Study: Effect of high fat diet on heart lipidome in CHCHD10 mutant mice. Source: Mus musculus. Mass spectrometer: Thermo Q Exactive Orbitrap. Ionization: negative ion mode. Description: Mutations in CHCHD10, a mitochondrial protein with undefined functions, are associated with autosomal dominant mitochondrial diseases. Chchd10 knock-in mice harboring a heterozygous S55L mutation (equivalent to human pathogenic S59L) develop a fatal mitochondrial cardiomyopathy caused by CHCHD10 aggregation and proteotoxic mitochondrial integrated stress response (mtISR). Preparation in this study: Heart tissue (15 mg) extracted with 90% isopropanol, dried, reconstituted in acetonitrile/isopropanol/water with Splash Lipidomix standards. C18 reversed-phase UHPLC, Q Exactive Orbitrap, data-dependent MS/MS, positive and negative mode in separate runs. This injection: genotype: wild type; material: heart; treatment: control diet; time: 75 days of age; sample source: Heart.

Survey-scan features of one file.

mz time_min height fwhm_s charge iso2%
550.3179 7.22 1.8e5 9 1 5
523.2988 7.22 7.1e4 9 - -
594.3791 7.26 1.1e5 9 1 -
371.2920 7.30 5.2e4 12 1 -
626.3492 7.32 1.0e5 10 1 9
513.3370 7.40 4.8e4 11 - -
576.3326 7.42 2.1e5 8 1 -
365.2306 7.42 1.0e5 7 - -
756.3084 7.42 9.4e4 14 - -
382.2211 7.42 8.7e4 7 - -
783.2996 7.42 7.8e4 14 - -
678.2921 7.42 5.0e4 14 - -
779.2861 7.42 4.7e4 16 - -
772.3241 7.44 2.7e5 14 1 -
720.3109 7.44 2.6e5 13 - -
688.3207 7.44 2.6e5 13 - -
549.3135 7.44 1.2e5 6 - -
1295.6884 7.44 1.1e5 9 - -
840.3119 7.44 8.1e4 15 - -
656.3776 7.44 7.8e4 8 - -
695.3116 7.44 6.9e4 7 - -
849.2619 7.44 6.2e4 10 - -
820.6082 7.44 6.2e4 7 - -
1234.6573 7.44 5.8e4 6 - -
715.3100 7.44 5.7e4 12 - -
594.3423 7.44 4.9e4 7 - -
1227.7008 7.46 3.3e5 9 1 -
626.3204 7.46 3.1e5 13 1 -
1176.7009 7.46 2.4e5 9 1 -
1149.6847 7.46 1.5e5 7 1 47
1143.6958 7.46 1.4e5 9 1 29
1221.6833 7.46 1.3e5 7 1 -
682.3418 7.46 1.2e5 13 - -
788.2987 7.46 1.0e5 14 - -
738.2754 7.46 6.8e4 13 - -
696.3059 7.46 5.6e4 13 - -
231.0871 7.46 5.3e4 6 - -
834.5315 7.46 5.0e4 10 - -
652.3234 7.48 4.7e5 10 - -
653.3414 7.48 4.5e5 13 1 15
1108.7155 7.48 4.3e5 9 1 25
698.3199 7.48 4.0e5 10 1 -
1081.6966 7.48 2.4e5 7 1 45
713.2837 7.48 2.1e5 9 - -
716.2920 7.48 1.8e5 13 1 54
271.2279 7.48 1.5e5 12 - -
1175.6867 7.48 1.3e5 8 - -
709.4405 7.48 1.1e5 10 1 -
1243.6725 7.48 1.1e5 8 1 -
568.0090 7.48 9.3e4 8 - -
1003.6727 7.48 8.9e4 5 - -
869.4200 7.48 8.8e4 12 1 -
667.3762 7.48 8.6e4 9 - -
683.3453 7.48 8.5e4 3 - -
782.2800 7.48 8.4e4 12 - -
1289.6699 7.48 7.9e4 8 1 -
1190.6423 7.48 7.8e4 8 1 -
755.2967 7.48 7.1e4 9 - -
668.2867 7.48 6.8e4 8 - -
1311.6600 7.48 6.7e4 10 1 -
669.4097 7.48 5.4e4 12 - -
1206.6974 7.48 4.9e4 7 - -
757.3117 7.48 4.8e4 15 - -
721.3288 7.50 2.2e5 14 1 -
714.2922 7.50 2.0e5 10 - -
789.3137 7.50 1.1e5 14 1 -
705.3099 7.50 8.2e4 14 - -
1211.6853 7.50 7.3e4 7 1 -
736.2770 7.50 6.8e4 13 - -
1296.6903 7.50 6.6e4 7 - -
777.2772 7.50 6.5e4 7 1 -
727.3378 7.50 6.2e4 12 - -
850.2684 7.50 4.8e4 14 - -
856.2863 7.50 4.6e4 10 - -
848.5484 7.50 4.3e4 9 - -
766.3076 7.52 2.4e5 12 1 12
694.3072 7.52 1.3e5 14 - -
834.2950 7.52 1.0e5 13 1 -
612.3886 7.52 1.0e5 10 1 -
781.2726 7.52 9.5e4 9 - -
548.2971 7.52 8.6e4 7 - -
283.2639 7.52 6.6e4 10 - -
711.2987 7.52 6.5e4 15 - -
568.7220 7.52 6.4e4 8 - -
612.3516 7.52 6.3e4 6 - -
642.2961 7.52 6.1e4 3 - -
611.3683 7.52 5.2e4 9 - -
710.2880 7.52 4.8e4 10 - -
1166.6723 7.52 4.8e4 12 - -
621.3355 7.54 5.1e5 12 1 -
594.3780 7.54 5.1e5 9 1 -
231.9316 7.54 1.7e5 18 - -
628.3162 7.54 1.3e5 12 1 -
670.3310 7.54 7.0e4 8 - -
737.3023 7.54 7.0e4 14 - -
669.3144 7.54 6.8e4 14 - -
762.2958 7.54 6.1e4 14 - -
805.2882 7.54 5.8e4 4 - -
700.3259 7.54 5.0e4 9 - -
777.4288 7.54 4.8e4 12 - -
